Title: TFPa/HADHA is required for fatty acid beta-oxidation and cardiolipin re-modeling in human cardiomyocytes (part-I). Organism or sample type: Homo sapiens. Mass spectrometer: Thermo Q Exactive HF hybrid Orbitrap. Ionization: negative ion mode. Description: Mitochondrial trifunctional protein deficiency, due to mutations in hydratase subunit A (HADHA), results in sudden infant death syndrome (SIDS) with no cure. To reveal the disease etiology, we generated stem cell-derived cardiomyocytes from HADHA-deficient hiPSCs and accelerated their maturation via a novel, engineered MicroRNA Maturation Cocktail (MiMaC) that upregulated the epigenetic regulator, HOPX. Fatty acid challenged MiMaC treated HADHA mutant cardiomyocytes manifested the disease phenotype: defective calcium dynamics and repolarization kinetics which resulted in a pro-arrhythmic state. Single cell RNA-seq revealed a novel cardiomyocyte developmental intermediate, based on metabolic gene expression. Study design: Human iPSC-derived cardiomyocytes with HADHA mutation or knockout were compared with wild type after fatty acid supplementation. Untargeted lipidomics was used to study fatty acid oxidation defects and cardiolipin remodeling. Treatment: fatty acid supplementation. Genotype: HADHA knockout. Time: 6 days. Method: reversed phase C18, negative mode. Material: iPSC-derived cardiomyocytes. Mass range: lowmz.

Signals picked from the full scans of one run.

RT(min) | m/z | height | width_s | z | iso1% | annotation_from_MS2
0.04 | 162.8382 | 1.3e6 | 3 | - | - |
0.04 | 160.8411 | 1.2e6 | 3 | - | - |
0.04 | 232.9751 | 2.3e6 | 10 | 1 | 6 |
0.05 | 114.9351 | 2.7e6 | 6 | - | - |
0.08 | 143.9145 | 2.2e6 | 8 | 1 | 2 |
0.09 | 116.9273 | 4.1e6 | 3 | - | - |
0.09 | 134.8935 | 1.8e6 | 7 | - | - |
0.09 | 158.9381 | 1.5e6 | 5 | 1 | 2 |
0.13 | 114.9351 | 1.6e6 | 9 | - | - |
0.20 | 146.9649 | 1.7e6 | 8 | - | - |
0.25 | 146.9649 | 1.7e6 | 4 | - | - |
0.33 | 141.0158 | 3.5e6 | 4 | - | - |
0.35 | 257.8192 | 1.5e6 | 1 | - | - |
0.35 | 255.8221 | 1.4e6 | 2 | - | - |
0.36 | 162.8414 | 4.4e6 | 1 | - | - |
0.36 | 166.8347 | 2.5e6 | 1 | - | - |
0.36 | 367.2441 | 1.3e6 | 1 | 1 | 21 |
0.36 | 179.8399 | 1.1e6 | 2 | - | - |
0.36 | 128.0341 | 1.1e6 | 2 | - | - |
0.37 | 197.8073 | 2.8e7 | 2 | 1 | 2 |
0.37 | 195.8103 | 2.3e7 | 2 | 1 | 2 |
0.37 | 134.8935 | 1.1e7 | 2 | - | - |
0.37 | 160.8411 | 8.5e6 | 2 | - | - |
0.37 | 162.8381 | 8.3e6 | 2 | 1 | 6 |
0.37 | 136.8905 | 3.4e6 | 2 | - | - |
0.37 | 153.8676 | 3.4e6 | 2 | - | - |
0.37 | 146.9649 | 3.1e6 | 4 | - | - |
0.37 | 201.8015 | 3.0e6 | 2 | - | - |
0.37 | 155.8646 | 2.3e6 | 2 | - | - |
0.37 | 119.9458 | 1.4e6 | 2 | - | - |
0.37 | 193.8150 | 1.3e6 | 2 | - | - |
0.37 | 172.8416 | 1.3e6 | 2 | - | - |
0.37 | 174.8387 | 1.2e6 | 2 | - | - |
0.38 | 333.0915 | 5.6e6 | 2 | 1 | 17 | C16H18N2O4S [M-H]-
0.38 | 513.1550 | 3.4e6 | 2 | 1 | 25 |
0.38 | 192.0482 | 3.0e6 | 2 | 1 | 10 |
0.38 | 187.0063 | 2.6e6 | 2 | 1 | 10 |
0.38 | 116.9273 | 2.5e6 | 11 | - | - |
0.38 | 121.0283 | 1.9e6 | 2 | 1 | 10 |
0.38 | 353.0490 | 1.4e6 | 2 | 1 | 18 |
0.39 | 277.0736 | 2.2e6 | 2 | 1 | 11 |
0.40 | 215.0322 | 4.4e7 | 3 | - | - |
0.40 | 217.0293 | 1.4e7 | 3 | - | - |
0.40 | 245.0432 | 1.1e7 | 2 | - | - |
0.40 | 325.1842 | 8.1e6 | 2 | 1 | 19 |
0.40 | 267.0736 | 7.5e6 | 2 | 1 | 11 |
0.40 | 311.1687 | 3.4e6 | 2 | - | - |
0.40 | 376.2163 | 2.6e6 | 2 | 1 | 18 |
0.40 | 113.0231 | 1.7e6 | 2 | - | - |
0.40 | 303.0502 | 1.6e6 | 2 | - | - |
0.40 | 119.0337 | 1.5e6 | 2 | - | - |
0.40 | 214.0481 | 1.4e6 | 3 | - | - |
0.40 | 227.0541 | 1.1e6 | 2 | - | - |
0.41 | 367.1051 | 2.6e7 | 1 | - | - |
0.41 | 179.0553 | 1.6e7 | 2 | 1 | 7 |
0.41 | 145.0608 | 1.3e7 | 1 | - | - |
0.41 | 391.2887 | 1.1e7 | 2 | 1 | 24 |
0.41 | 239.0770 | 9.1e6 | 2 | 1 | 9 |
0.41 | 366.1090 | 6.7e6 | 1 | - | - |
0.41 | 339.1998 | 4.0e6 | 2 | - | - |
0.41 | 135.0301 | 3.8e6 | 2 | - | - |
0.41 | 180.0658 | 3.5e6 | 2 | - | - |
0.41 | 187.0968 | 3.0e6 | 3 | - | - |
0.41 | 114.0548 | 1.8e6 | 2 | - | - |
0.41 | 377.2728 | 1.7e6 | 2 | 1 | 28 |
0.41 | 161.0446 | 1.5e6 | 2 | - | - |
0.41 | 269.0879 | 1.5e6 | 2 | - | - |
0.41 | 356.1158 | 1.4e6 | 2 | - | - |
0.41 | 209.0663 | 1.3e6 | 3 | - | - |
0.41 | 101.0232 | 1.1e6 | 2 | - | - |
0.41 | 143.0338 | 1.0e6 | 3 | - | - |
0.41 | 130.0862 | 1.9e7 | 4 | 1 | 6 |
0.41 | 310.1508 | 4.0e6 | 2 | - | - |
0.41 | 225.0613 | 2.9e6 | 2 | - | - |
0.41 | 116.0705 | 2.6e6 | 1 | - | - |
0.41 | 181.0709 | 1.5e6 | 2 | - | - |
0.41 | 227.0646 | 1.2e6 | 2 | - | - |
0.41 | 148.0427 | 1.1e6 | 3 | - | - |
0.42 | 141.0158 | 1.9e8 | 3 | 1 | 5 |
0.42 | 127.0001 | 2.0e7 | 4 | 1 | 3 |
0.42 | 168.0657 | 1.9e7 | 3 | 1 | 8 |
0.42 | 223.0196 | 1.6e7 | 2 | 1 | 6 |
0.42 | 305.0231 | 1.4e7 | 1 | 1 | 9 |
0.42 | 291.0075 | 5.8e6 | 1 | - | - |
0.42 | 387.0262 | 5.1e6 | 1 | 1 | 14 |
0.42 | 212.0896 | 4.3e6 | 3 | 1 | 9 |
0.42 | 320.9970 | 3.4e6 | 3 | - | - |
0.42 | 373.0104 | 3.4e6 | 1 | 1 | 7 |
0.42 | 209.0039 | 2.8e6 | 3 | - | - |
0.42 | 217.0025 | 2.4e6 | 2 | - | - |
0.42 | 403.0000 | 1.7e6 | 2 | - | - |
0.42 | 358.9949 | 1.6e6 | 1 | - | - |
0.42 | 171.1017 | 1.6e6 | 2 | 1 | 12 |
0.42 | 469.0292 | 1.4e6 | 1 | - | - |
0.42 | 276.9917 | 1.4e6 | 2 | - | - |
0.43 | 156.9899 | 1.3e7 | 3 | 1 | 5 |
0.43 | 242.1760 | 1.5e6 | 3 | 1 | 16 | C13H24NO3-
0.44 | 100.9324 | 2.5e6 | 3 | - | - |
0.44 | 142.9741 | 1.3e6 | 4 | - | - |
0.45 | 164.0708 | 2.3e6 | 4 | 1 | 9 |
0.46 | 112.9844 | 1.6e6 | 4 | - | - |
0.48 | 112.9844 | 1.4e6 | 3 | - | - |
0.49 | 165.9782 | 1.7e7 | 2 | 1 | 8 |
0.52 | 116.9273 | 1.3e6 | 2 | - | - |
0.54 | 158.9745 | 1.9e6 | 10 | - | - |
0.54 | 100.9324 | 1.3e6 | 6 | - | - |
0.54 | 339.2652 | 1.5e7 | 2 | 1 | 21 |
0.54 | 127.0001 | 1.9e6 | 9 | - | - |
0.57 | 157.1224 | 1.9e6 | 3 | 1 | 10 |
0.57 | 146.9649 | 1.1e6 | 4 | - | - |
0.59 | 277.1809 | 1.6e6 | 3 | 1 | 19 |
0.59 | 370.2600 | 1.1e6 | 4 | 1 | 26 |
0.60 | 265.1480 | 1.3e6 | 2 | - | - |
0.61 | 116.9273 | 3.0e6 | 5 | - | - |
0.61 | 158.9745 | 2.7e6 | 5 | - | - |
0.61 | 100.9323 | 1.7e6 | 4 | - | - |
0.62 | 434.2659 | 1.2e8 | 3 | 1 | 25 |
0.62 | 420.2505 | 4.9e7 | 3 | 1 | 25 |
0.62 | 410.2217 | 2.7e7 | 3 | 1 | 23 |
0.62 | 437.2404 | 1.1e7 | 3 | 1 | 23 |
0.62 | 785.4747 | 3.0e6 | 3 | 1 | 43 |
0.62 | 108.5663 | 1.4e6 | 3 | - | - |
0.63 | 374.2447 | 1.5e8 | 3 | 1 | 23 |
0.63 | 749.4981 | 5.5e6 | 3 | 1 | 54 |
0.63 | 243.1964 | 1.2e6 | 2 | - | - |
0.65 | 116.9274 | 2.7e6 | 3 | - | - |
0.68 | 311.1687 | 2.8e6 | 3 | 1 | 19 |
0.69 | 158.9745 | 1.6e6 | 4 | - | - |
0.69 | 100.9324 | 1.1e6 | 5 | - | - |
0.69 | 225.1856 | 1.0e6 | 2 | 1 | 14 |
0.70 | 273.0922 | 2.0e6 | 2 | 1 | 22 |
0.71 | 269.2123 | 2.8e6 | 3 | 1 | 15 |
0.71 | 374.2912 | 2.6e6 | 2 | 1 | 21 |
0.71 | 472.3281 | 2.3e6 | 2 | 1 | 26 |
0.72 | 239.1585 | 1.9e6 | 2 | - | - |
0.72 | 299.1799 | 1.1e6 | 1 | - | - |
0.72 | 498.3441 | 6.6e6 | 1 | 1 | 28 |
0.72 | 295.2278 | 6.3e6 | 1 | 1 | 21 |
0.72 | 325.1843 | 6.0e6 | 1 | 1 | 20 |
0.72 | 507.2730 | 2.7e6 | 1 | - | - |
0.72 | 372.2756 | 1.6e6 | 2 | 1 | 24 |
0.72 | 484.3284 | 1.5e6 | 1 | - | - |
0.72 | 340.2493 | 1.4e6 | 1 | - | - |
0.72 | 293.1792 | 1.1e6 | 1 | - | - |
0.73 | 390.2400 | 5.8e6 | 2 | 1 | 21 |
0.73 | 271.2280 | 5.2e6 | 2 | - | - | C16H31O3-
0.73 | 354.2651 | 4.2e6 | 2 | 1 | 22 |
0.73 | 356.2808 | 3.4e6 | 1 | 1 | 20 |
0.73 | 370.2599 | 2.4e6 | 2 | 1 | 21 |
0.73 | 227.2013 | 1.5e6 | 2 | 1 | 19 |
0.73 | 475.3472 | 1.4e6 | 1 | - | - |
0.73 | 342.2649 | 1.3e6 | 1 | 1 | 22 |
0.73 | 297.2436 | 1.0e6 | 2 | 1 | 21 |
0.73 | 339.1999 | 1.0e6 | 1 | - | - |
0.75 | 146.9649 | 1.2e6 | 2 | - | - |
0.78 | 146.9649 | 1.5e6 | 8 | - | - |
0.78 | 116.9273 | 1.4e6 | 2 | - | - |
0.80 | 116.9275 | 1.4e6 | 2 | - | - |
0.90 | 474.3438 | 5.4e6 | 4 | 1 | 28 |
0.90 | 271.2280 | 3.7e6 | 4 | 1 | 17 |
0.90 | 460.3283 | 1.1e6 | 4 | 1 | 26 |
0.91 | 356.2808 | 3.8e6 | 8 | - | - |
0.91 | 141.0158 | 3.8e6 | 10 | - | - |
0.93 | 141.0160 | 3.6e6 | 3 | - | - |
0.94 | 348.2311 | 1.2e6 | 7 | - | - |
0.95 | 158.9745 | 1.8e6 | 23 | - | - |
0.97 | 358.2600 | 1.7e6 | 7 | - | - |
0.99 | 372.2755 | 6.0e6 | 7 | 1 | 23 |
1.01 | 500.3596 | 1.1e7 | 5 | 1 | 31 |
1.01 | 297.2434 | 7.7e6 | 5 | 1 | 19 |
1.01 | 486.3439 | 2.6e6 | 5 | 1 | 26 |
1.01 | 354.2651 | 1.4e6 | 6 | 1 | 25 |
1.07 | 279.2329 | 3.0e6 | 4 | 1 | 19 |
1.07 | 482.3490 | 1.5e6 | 4 | 1 | 25 |
1.09 | 146.9649 | 1.2e6 | 6 | - | - |
1.09 | 100.9324 | 1.1e6 | 3 | - | - |
1.14 | 253.2172 | 1.8e6 | 5 | 1 | 17 |
1.14 | 100.9324 | 1.2e6 | 3 | - | - |
1.18 | 158.9745 | 2.0e6 | 5 | - | - |
1.18 | 146.9649 | 1.1e6 | 3 | - | - |
1.18 | 116.9273 | 1.1e6 | 6 | - | - |
1.18 | 100.9324 | 1.3e6 | 5 | - | - |
1.21 | 464.2783 | 1.2e7 | 4 | 1 | 24 |
1.22 | 158.9745 | 1.9e6 | 4 | - | - |
1.22 | 146.9649 | 1.2e6 | 4 | - | - |
1.28 | 255.2329 | 8.4e6 | 4 | 1 | 19 |
1.28 | 279.2329 | 4.8e6 | 4 | 1 | 21 |
1.28 | 458.3490 | 3.5e6 | 4 | 1 | 28 |
1.28 | 482.3490 | 1.5e6 | 4 | 1 | 32 |
1.32 | 158.9745 | 1.4e6 | 4 | 1 | 4 |
1.32 | 205.1593 | 3.4e6 | 4 | 1 | 15 |
1.34 | 554.3466 | 2.0e6 | 4 | 1 | 29 |
1.38 | 502.3753 | 3.5e6 | 4 | 1 | 29 |
1.38 | 299.2591 | 2.1e6 | 4 | 1 | 20 |
1.42 | 281.2485 | 9.9e6 | 4 | 1 | 19 |
1.42 | 484.3646 | 5.4e6 | 4 | 1 | 31 |
1.42 | 470.3488 | 1.4e6 | 4 | 1 | 29 |
1.42 | 277.2173 | 1.2e6 | 5 | 1 | 22 |
1.44 | 227.2013 | 3.9e6 | 4 | 1 | 18 |
1.52 | 116.9273 | 1.1e6 | 6 | - | - |
